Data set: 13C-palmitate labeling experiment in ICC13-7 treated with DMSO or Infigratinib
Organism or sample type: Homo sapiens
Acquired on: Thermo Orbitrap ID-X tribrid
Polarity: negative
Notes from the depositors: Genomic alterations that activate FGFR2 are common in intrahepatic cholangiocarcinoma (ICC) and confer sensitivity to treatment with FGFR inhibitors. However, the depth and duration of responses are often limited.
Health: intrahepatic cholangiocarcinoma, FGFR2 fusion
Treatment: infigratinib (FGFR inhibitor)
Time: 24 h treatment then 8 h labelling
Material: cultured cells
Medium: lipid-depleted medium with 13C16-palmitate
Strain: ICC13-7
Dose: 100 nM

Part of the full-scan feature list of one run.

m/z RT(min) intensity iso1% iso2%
128.035 8.95 6.7e5 12 -
162.023 8.95 4.7e5 - -
131.057 9.01 1.2e6 - -
395.131 9.01 5.2e5 8 30
80.917 9.01 2.7e5 - -
151.026 9.01 2.0e5 - -
128.035 9.02 1.1e6 - -
135.895 9.02 5.7e5 4 30
132.900 9.02 2.3e5 - -
247.041 9.08 8.5e5 - -
124.991 9.08 5.7e5 - -
116.929 9.08 3.9e5 - -
249.038 9.08 3.0e5 - -
176.043 9.08 2.3e5 - -
479.163 9.08 1.3e5 15 48
128.037 9.08 1.1e5 - -
135.895 9.10 2.1e5 7 80
258.075 9.16 1.4e6 - -
128.035 9.18 1.4e6 - -
135.895 9.18 2.0e5 8 -
162.023 9.18 1.3e5 - -
431.187 9.24 8.0e5 12 -
148.044 9.24 3.6e5 - -
251.066 9.24 3.5e5 - -
467.163 9.24 2.3e5 16 30
132.900 9.24 2.3e5 - -
236.060 9.24 2.0e5 - -
130.088 9.24 1.4e5 - -
503.219 9.24 1.2e5 16 -
175.044 9.24 1.0e5 8 -
238.067 9.24 9.3e4 - -
136.892 9.25 8.0e5 - -
137.104 9.25 1.2e5 - -
76.970 9.32 8.8e5 - -
78.919 9.32 1.3e5 - -
148.044 9.33 9.5e5 3 -
135.895 9.33 5.7e5 7 33
136.893 9.33 2.9e5 4 12
132.900 9.33 2.4e5 - -
154.058 9.33 2.1e5 - -
164.012 9.33 2.0e5 - -
150.017 9.33 9.2e4 - -
129.032 9.33 9.0e4 - -
260.072 9.39 5.8e5 11 -
134.895 9.39 2.3e5 - -
351.141 9.39 1.4e5 - -
259.078 9.39 1.4e5 - -
340.107 9.39 1.1e5 - -
135.895 9.41 2.5e5 15 76
132.049 9.47 1.2e5 - -
202.079 9.47 1.2e5 - -
148.044 9.48 5.0e5 2 8
135.895 9.48 3.5e5 - -
154.058 9.48 2.1e5 - -
129.039 9.54 1.2e6 12 -
216.114 9.54 6.5e5 - -
460.197 9.54 2.7e5 19 -
134.896 9.54 1.9e5 - -
525.221 9.54 1.8e5 - -
366.134 9.54 1.0e5 - -
134.895 9.56 7.4e5 - -
129.039 9.56 2.4e5 - -
130.087 9.62 3.1e5 - -
449.163 9.62 2.7e5 - -
513.221 9.62 2.2e5 - -
259.073 9.62 1.7e5 - -
143.057 9.62 1.1e5 - -
311.099 9.62 9.3e4 - -
134.895 9.70 1.4e6 - -
299.092 9.70 8.2e5 - -
136.892 9.70 4.7e5 - -
497.172 9.70 1.3e5 - -
96.971 9.70 1.0e5 - -
134.895 9.72 4.0e5 - -
134.895 9.79 1.1e6 - -
175.043 9.79 7.6e5 - -
136.892 9.79 3.2e5 - -
187.072 9.79 1.4e5 - -
478.189 9.79 1.1e5 - -
116.929 9.80 1.6e5 - -
189.079 9.80 1.1e5 - -
134.895 9.86 6.6e5 - -
136.892 9.86 3.2e5 - -
79.957 9.86 1.4e5 - -
146.046 9.86 1.4e5 7 32
131.057 9.86 8.5e4 - -
116.072 9.86 8.5e4 - -
238.091 9.95 1.7e6 6 46
237.087 9.95 1.5e6 - -
238.089 9.95 1.4e6 7 57
441.188 9.95 1.1e6 16 -
713.288 9.95 7.6e5 26 19
146.046 9.95 4.4e5 2 -
237.099 9.95 2.4e5 - -
237.084 9.95 2.4e5 - -
951.387 9.95 2.3e5 - -
300.095 9.95 1.1e5 - -
130.087 9.96 1.9e5 - -
134.895 10.03 1.6e6 0 33
116.072 10.03 1.3e6 6 -
187.072 10.03 1.0e6 10 -
239.066 10.03 3.5e5 - -
203.090 10.03 1.2e5 - -
237.077 10.03 1.1e5 - -
241.063 10.03 8.9e4 - -
427.178 10.03 8.2e4 - -
187.072 10.04 7.0e5 15 -
189.079 10.04 4.6e5 5 2
135.895 10.04 1.7e5 12 5
130.088 10.04 1.3e5 - -
98.967 10.10 1.6e6 - -
114.056 10.10 6.6e5 - -
151.061 10.10 3.5e5 6 -
122.085 10.10 2.8e5 - -
287.122 10.10 2.0e5 - -
137.892 10.10 2.0e5 - -
295.050 10.10 1.8e5 - -
323.099 10.10 1.4e5 - -
146.046 10.12 9.3e5 5 26
144.030 10.12 1.1e5 6 -
128.035 10.12 8.7e4 - -
116.072 10.18 1.6e6 - -
347.154 10.18 1.3e5 - -
114.056 10.19 1.4e6 3 1
175.043 10.19 1.1e6 5 -
187.038 10.19 7.8e5 5 32
135.895 10.19 7.4e5 5 32
151.061 10.19 4.3e5 5 1
132.900 10.19 3.2e5 - -
130.087 10.19 1.7e5 - -
395.131 10.26 2.9e5 10 28
383.131 10.26 2.5e5 - -
116.929 10.26 2.1e5 - -
359.154 10.26 1.7e5 - -
103.015 10.26 1.5e5 - -
216.099 10.26 1.1e5 - -
187.038 10.27 7.2e5 6 35
114.056 10.27 7.1e5 5 2
135.895 10.27 3.8e5 8 61
132.900 10.27 1.7e5 - -
120.070 10.27 8.8e4 - -
94.981 10.33 1.2e6 - -
222.098 10.33 5.9e5 - -
103.015 10.33 1.5e5 - -
114.056 10.35 1.1e6 6 1
187.038 10.35 5.4e5 - -
120.070 10.35 1.3e5 - -
175.043 10.43 4.3e5 11 -
135.895 10.43 3.4e5 - -
171.067 10.43 2.2e5 14 -
92.928 10.49 3.0e5 - -
114.056 10.49 2.7e5 - -
116.929 10.49 2.1e5 - -
275.122 10.49 1.5e5 - -
143.057 10.49 1.4e5 - -
208.935 10.49 8.8e4 - -
171.066 10.50 4.6e5 7 -
175.063 10.56 1.0e6 4 -
174.060 10.56 1.6e5 - -
215.090 10.56 1.4e5 - -
130.087 10.56 1.2e5 - -
203.090 10.56 1.1e5 - -
175.043 10.58 8.0e5 - -
135.895 10.58 6.7e5 4 -
467.163 10.64 1.3e5 - -
455.163 10.64 1.2e5 - -
135.895 10.66 6.4e5 5 27
132.900 10.66 2.7e5 - -
155.046 10.72 1.3e6 7 21
146.082 10.72 1.2e6 - -
157.053 10.72 6.0e5 4 -
157.037 10.72 3.5e5 5 -
92.928 10.72 3.2e5 - -
96.970 10.72 2.0e5 - -
209.033 10.72 1.7e5 - -
197.078 10.72 1.4e5 - -
131.046 10.72 1.3e5 - -
114.020 10.72 9.1e4 - -
157.037 10.73 4.4e5 4 -
132.900 10.73 2.4e5 - -
116.928 10.73 9.9e4 - -
101.024 10.79 1.5e6 3 -
222.098 10.79 1.1e6 7 -
180.067 10.79 9.6e4 - -
175.043 10.81 3.3e5 - -
132.900 10.81 1.3e5 - -
155.046 10.87 4.1e5 11 -
393.156 10.87 2.8e5 - -
232.051 10.87 2.7e5 9 70
146.082 10.88 8.7e5 17 -
135.895 10.88 3.2e5 - -
179.056 10.88 2.8e5 5 -
137.892 10.88 8.5e4 - -
180.067 10.94 1.3e6 9 -
216.036 10.94 4.1e5 3 34
76.970 10.94 2.7e5 - -
383.131 10.94 1.7e5 - -
367.105 10.94 8.3e4 - -
247.041 11.02 9.4e5 7 31
180.067 11.02 9.2e5 1 1
376.118 11.02 7.0e5 18 25
302.055 11.02 2.1e5 9 -
190.094 11.02 1.9e5 - -
137.892 11.02 1.3e5 - -
99.926 11.02 9.0e4 - -
134.895 11.04 1.5e6 0 85
208.935 11.10 1.3e5 - -
72.943 11.18 3.4e5 - -
76.970 11.18 2.4e5 - -
92.928 11.26 3.9e5 - -
386.103 11.26 3.2e5 19 27
106.981 11.26 2.4e5 - -
507.180 11.26 2.4e5 - -
311.045 11.26 1.9e5 - -
212.023 11.26 1.7e5 - -
347.022 11.26 8.3e4 - -
99.926 11.26 8.2e4 - -
135.895 11.28 1.3e5 11 -
175.043 11.28 8.4e4 - -
106.981 11.34 1.6e5 - -
142.973 11.43 1.0e6 - -
70.946 11.43 7.3e5 - -
72.943 11.43 5.7e5 - -
92.928 11.43 5.3e5 - -
94.925 11.43 3.5e5 - -
134.895 11.44 7.6e5 - -
136.892 11.44 2.8e5 - -
134.895 11.51 1.6e6 - -
136.892 11.51 5.1e5 - -
195.976 11.51 5.1e5 - -
136.892 11.53 2.4e5 - -
140.976 11.59 1.0e6 - -
89.024 11.59 3.7e5 - -
134.895 11.61 1.2e6 - -
136.892 11.61 2.1e5 - -
135.895 11.61 1.3e5 4 35
181.072 11.61 1.1e5 2 -
217.048 11.68 8.7e5 - -
136.892 11.68 3.4e5 - -
219.045 11.68 2.6e5 - -
303.980 11.68 1.3e5 - -
108.920 11.68 1.1e5 - -
464.986 11.68 1.1e5 - -
460.992 11.68 9.7e4 - -
356.983 11.68 8.8e4 - -
134.895 11.69 5.6e5 - -
245.043 11.76 6.2e5 - -
216.036 11.76 6.1e5 - -
197.973 11.76 4.0e5 - -
136.892 11.76 3.0e5 - -
248.979 11.76 2.3e5 - -
295.073 11.76 2.2e5 - -
301.983 11.76 1.9e5 - -
250.976 11.76 1.5e5 - -
246.982 11.76 1.4e5 - -
462.989 11.76 1.3e5 - -
127.943 11.76 1.1e5 - -
354.986 11.76 9.6e4 - -
299.985 11.76 9.0e4 - -
87.973 11.84 9.0e5 - -
193.979 11.84 6.6e5 - -
128.035 11.84 4.9e5 5 8
135.030 11.84 1.8e5 11 6
144.870 11.84 1.3e5 - -
146.867 11.84 1.3e5 - -
112.986 11.84 8.7e4 - -
140.976 11.93 1.5e6 - -
142.973 11.93 1.4e6 - -
87.973 11.93 8.9e5 - -
144.970 11.93 4.3e5 - -
123.949 11.93 3.2e5 - -
125.946 11.93 3.1e5 - -
108.920 11.93 2.1e5 - -
106.923 11.93 1.8e5 - -
329.483 11.93 1.6e5 - -
330.481 11.93 1.2e5 - -
100.040 11.93 1.1e5 - -
328.484 11.93 1.1e5 - -
146.867 11.93 1.0e5 - -
144.870 11.93 1.0e5 - -
91.967 11.93 9.2e4 - -
199.970 11.93 8.6e4 - -
89.024 12.01 6.4e5 - -
88.040 12.01 6.2e5 - -
89.970 12.01 6.0e5 - -
74.940 12.01 4.1e5 - -
168.036 12.01 1.4e5 - -
130.062 12.02 9.6e5 3 -
164.012 12.02 7.8e5 - -
144.030 12.02 5.4e5 3 -
166.039 12.02 4.6e5 - -
117.019 12.02 3.2e5 5 10
166.009 12.02 2.2e5 - -
112.986 12.02 1.8e5 - -
162.842 12.02 1.5e5 - -
166.028 12.02 1.5e5 - -
164.839 12.02 1.5e5 - -
99.926 12.08 2.3e5 - -
165.040 12.08 1.3e5 - -
195.051 12.10 6.1e5 4 -
118.051 12.10 3.7e5 5 -
128.036 12.10 2.7e5 - -
124.008 12.10 2.5e5 6 -
112.986 12.10 2.1e5 - -
124.010 12.10 8.3e4 17 -
136.892 12.16 1.2e6 - -
135.895 12.16 2.8e5 5 32
108.012 12.16 2.4e5 7 19
125.004 12.16 2.2e5 - -
271.004 12.16 1.7e5 - -
153.869 12.16 1.2e5 - -
130.051 12.16 1.2e5 - -
96.971 12.16 1.1e5 - -
132.900 12.16 1.1e5 - -
167.997 12.16 1.1e5 - -
304.071 12.16 9.7e4 - -
366.109 12.16 9.6e4 - -
130.063 12.17 1.3e5 - -
108.012 12.23 1.4e6 1 3
119.976 12.23 1.3e6 2 3
89.024 12.23 1.3e6 3 -
128.035 12.23 1.2e6 4 -
367.105 12.23 4.7e5 - -
130.051 12.23 3.4e5 3 -
318.096 12.23 2.2e5 - -
171.006 12.23 1.9e5 - -
82.954 12.23 1.6e5 - -
130.087 12.23 1.2e5 8 -
132.901 12.23 1.1e5 - -
114.056 12.23 1.0e5 - -
121.030 12.23 9.1e4 - -
165.019 12.23 8.5e4 - -
119.976 12.25 1.9e5 13 25
127.051 12.31 1.3e6 6 -
119.976 12.31 6.1e5 4 8
167.044 12.31 3.1e5 - -
168.043 12.31 2.7e5 - -
116.929 12.31 2.1e5 - -
276.064 12.31 1.1e5 - -
112.986 12.31 8.1e4 - -
134.895 12.33 7.7e5 - -
146.065 12.33 3.6e5 - -
108.012 12.33 2.9e5 - -
130.087 12.33 1.4e5 - -
128.035 12.39 1.0e6 5 -
136.892 12.39 1.0e6 - -
131.046 12.39 5.4e5 - -
135.895 12.39 3.0e5 - -
152.073 12.39 2.7e5 - -
313.113 12.39 2.0e5 - -
203.021 12.39 1.7e5 - -
126.003 12.39 1.6e5 - -
181.039 12.39 1.3e5 - -
325.125 12.39 1.3e5 - -
109.041 12.39 1.2e5 5 -
118.051 12.39 1.2e5 - -
292.058 12.39 8.3e4 - -
146.065 12.40 1.3e6 7 5
175.043 12.40 5.4e5 6 -
127.051 12.40 4.8e5 - -
168.043 12.40 3.9e5 3 -
108.012 12.40 2.3e5 - -
173.046 12.40 1.3e5 4 -
94.981 12.47 1.0e6 - -
89.024 12.47 1.0e6 - -
212.075 12.47 7.6e5 - -
286.060 12.47 7.0e5 7 3
113.036 12.47 5.1e5 4 -
76.970 12.47 4.7e5 - -
167.044 12.47 3.6e5 6 3
195.051 12.47 1.5e5 - -
131.047 12.47 1.1e5 - -
127.052 12.48 2.8e5 - -
116.928 12.48 8.6e4 - -
127.051 12.54 6.7e5 - -
114.020 12.54 2.4e5 5 -
112.052 12.54 1.6e5 - -
255.233 12.54 1.5e5 25 -
100.986 12.54 1.2e5 - -
153.028 12.54 1.2e5 - -
137.054 12.54 1.1e5 - -
131.046 12.56 7.3e5 5 -
128.036 12.56 1.0e5 - -
175.043 12.56 8.7e4 - -
131.014 12.62 7.6e5 - -
662.101 12.62 5.5e5 21 -
113.036 12.62 4.4e5 5 -
161.046 12.62 3.2e5 7 -
188.057 12.62 1.2e5 12 -
105.017 12.62 9.6e4 - -
153.028 12.62 8.4e4 - -
145.062 12.64 1.6e6 15 -
131.046 12.64 8.5e5 8 -
150.023 12.64 2.1e5 15 -
116.929 12.64 2.0e5 - -
100.986 12.64 1.2e5 - -
131.046 12.70 1.2e6 0 -
146.046 12.70 1.0e6 - -
217.997 12.70 7.2e5 - -
89.024 12.70 6.8e5 - -
